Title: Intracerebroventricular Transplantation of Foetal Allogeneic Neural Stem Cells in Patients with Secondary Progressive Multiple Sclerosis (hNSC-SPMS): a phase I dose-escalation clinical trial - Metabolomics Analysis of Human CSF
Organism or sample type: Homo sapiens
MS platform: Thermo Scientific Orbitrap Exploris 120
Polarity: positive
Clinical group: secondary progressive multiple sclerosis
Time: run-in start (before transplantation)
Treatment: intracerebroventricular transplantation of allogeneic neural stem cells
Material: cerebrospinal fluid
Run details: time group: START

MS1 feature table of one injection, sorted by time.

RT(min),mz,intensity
1.57,90.5071,2.8e5
1.57,107.0199,1.6e5
1.57,276.8967,1.1e5
1.57,362.2255,7.7e4
1.57,101.0118,4.9e4
1.58,103.0392,2.1e5
1.58,142.9591,1.1e5
1.58,171.1016,6.3e4
1.58,167.9634,1.9e5
1.58,148.9533,8.3e4
1.58,284.2948,5.3e4
1.58,140.9958,5.0e4
1.59,199.9879,2.0e5
1.59,187.1328,6.5e4
1.59,142.9619,1.4e5
1.59,667.1770,1.1e5
1.59,305.8994,1.0e5
1.59,304.8915,8.2e4
1.59,87.5056,6.1e4
1.60,90.5070,2.7e5
1.60,119.0295,1.2e5
1.60,128.9044,5.2e4
1.61,68.9935,5.8e5
1.61,441.1886,9.0e4
1.61,161.9696,4.9e4
1.62,185.9832,1.2e5
1.62,90.5070,2.5e5
1.62,107.0199,1.6e5
1.62,170.9851,4.9e4
1.63,447.1166,1.1e5
1.63,235.2057,9.3e4
1.63,284.2665,8.4e4
1.63,156.1019,5.1e4
1.63,87.5056,4.6e4
1.64,121.0649,3.7e5
1.64,114.9717,1.3e5
1.64,197.0008,9.8e4
1.64,119.0293,9.5e4
1.64,183.9884,2.4e5
1.65,156.9660,1.2e5
1.65,119.0857,4.8e5
1.65,391.0913,7.1e4
1.65,296.0380,5.4e4
1.65,119.5174,5.3e4
1.66,145.0496,6.2e5
1.66,129.0547,7.7e4
1.66,86.5056,5.5e4
1.66,112.0395,5.0e4
1.66,229.1798,5.0e4
1.66,157.9738,1.1e5
1.66,109.1014,7.4e4
1.66,96.9610,6.7e4
1.66,224.1281,5.5e4
1.66,113.5281,5.1e4
1.67,87.5056,5.3e4
1.67,83.0856,4.9e4
1.68,225.0604,7.0e4
1.68,146.0529,5.3e4
1.68,254.2196,4.7e4
1.68,71.0290,5.0e4
1.68,139.0754,4.6e4
1.69,107.0199,1.7e5
1.69,113.0599,1.1e5
1.69,269.2475,6.5e4
1.69,282.9104,6.1e4
1.69,201.1485,5.1e4
1.69,234.1319,4.7e4
1.70,77.0011,7.1e4
1.70,186.9562,6.1e5
1.70,200.9721,3.3e5
1.70,204.9668,7.4e4
1.70,300.2615,7.0e4
1.70,173.0807,7.6e4
1.71,126.0551,1.0e5
1.71,171.1016,5.5e4
1.71,194.1176,1.6e5
1.71,215.0162,1.1e5
1.71,87.0918,5.1e4
1.72,90.5070,2.8e5
1.72,177.9797,5.9e4
1.72,95.0857,6.0e4
1.73,281.2475,1.7e5
1.73,119.0294,8.0e4
1.73,101.0117,5.1e4
1.73,112.0181,4.0e5
1.73,151.0754,7.3e4
1.73,171.1013,7.0e4
1.73,292.3757,6.6e4
1.73,669.1751,4.9e4
1.73,195.0876,4.6e4
1.73,275.8889,4.6e4
1.74,252.0727,1.4e5
1.74,247.1665,1.3e5
1.74,174.1277,8.3e4
1.74,152.9508,5.4e4
1.74,271.2268,7.4e5
1.74,115.9642,1.4e5
1.75,173.0806,6.6e4
1.75,68.9935,5.1e5
1.75,140.0707,5.5e4
1.75,315.1486,7.5e5
1.75,90.5070,2.6e5
1.75,166.0860,1.6e5
1.75,259.1540,7.5e4
1.75,191.9780,5.7e4
1.76,105.9536,7.5e5
1.76,232.1544,4.7e5
1.76,219.1068,2.8e5
1.76,124.0394,1.7e5
1.76,143.0339,1.3e5
1.76,112.9670,9.2e4
1.76,138.0550,6.6e4
1.76,197.1172,4.8e4
1.76,173.1284,2.3e5
1.76,221.0346,2.1e5
1.76,217.1047,1.3e5
1.76,195.1227,1.3e5
1.76,98.0162,1.2e5
1.76,328.9155,1.0e5
1.76,157.0859,9.9e4
1.76,223.0328,8.6e4
1.76,141.0911,8.5e4
1.76,243.1955,8.4e4
1.76,123.0554,7.7e4
1.76,113.0295,7.6e4
1.76,154.0863,6.4e4
1.76,102.0916,5.7e4
1.76,162.0086,5.5e4
1.76,371.3157,5.4e4
1.76,157.1223,5.3e4
1.76,141.9950,5.3e4
1.76,165.0910,5.0e4
1.76,129.0911,4.9e4
1.76,98.0602,4.9e4
1.76,112.5195,4.8e4
1.77,298.0969,4.4e5
1.77,157.0835,2.7e5
1.77,253.2162,2.4e5
1.77,247.1289,2.1e5
1.77,136.1122,1.2e5
1.77,161.9974,1.1e5
1.77,131.9619,1.1e5
1.77,149.9974,1.0e5
1.77,303.8838,9.0e4
1.77,594.1584,9.0e4
1.77,149.9559,8.5e4
1.77,163.9956,8.3e4
1.77,257.2111,7.6e4
1.77,251.2006,7.3e4
1.77,225.1849,5.5e4
1.77,145.9793,5.5e5
1.77,147.9774,3.1e5
1.77,258.2177,3.0e5
1.77,76.0393,1.3e5
1.77,115.0755,9.3e4
1.77,340.2847,7.9e4
1.77,174.1124,7.2e4
1.77,173.1172,6.5e4
1.77,183.1379,5.6e4
1.77,170.0811,5.0e4
1.78,68.9935,5.0e5
1.78,299.2581,3.4e5
1.78,261.1309,2.3e5
1.78,239.1490,2.2e5
1.78,100.0141,1.1e5
1.78,143.0704,9.0e4
1.78,151.9957,8.0e4
1.78,83.0605,7.8e4
1.78,93.0042,7.0e4
1.78,133.9600,5.3e4
1.78,152.1070,2.2e5
1.78,155.9907,1.1e5
1.78,158.0812,9.7e4
1.78,146.0600,9.0e4
1.78,117.9597,8.6e4
1.78,117.5302,8.5e4
1.78,108.5177,8.5e4
1.78,169.1223,7.8e4
1.78,295.2268,7.1e4
1.78,153.0910,6.7e4
1.78,156.1019,5.8e4
1.78,215.1278,4.7e4
1.79,190.9793,5.4e5
1.79,261.1445,3.9e5
1.79,316.2120,2.9e5
1.79,90.5070,2.4e5
1.79,272.2301,1.4e5
1.79,267.1955,1.1e5
1.79,167.9985,9.2e4
1.79,279.2319,9.0e4
1.79,181.9882,8.4e4
1.79,485.1128,7.4e4
1.79,167.1067,7.3e4
1.79,131.9037,5.9e4
1.79,140.9618,5.8e4
1.79,225.2213,5.3e4
1.79,113.0711,4.9e4
1.79,170.1176,4.8e4
1.79,313.2374,4.6e4
1.79,195.1128,2.8e5
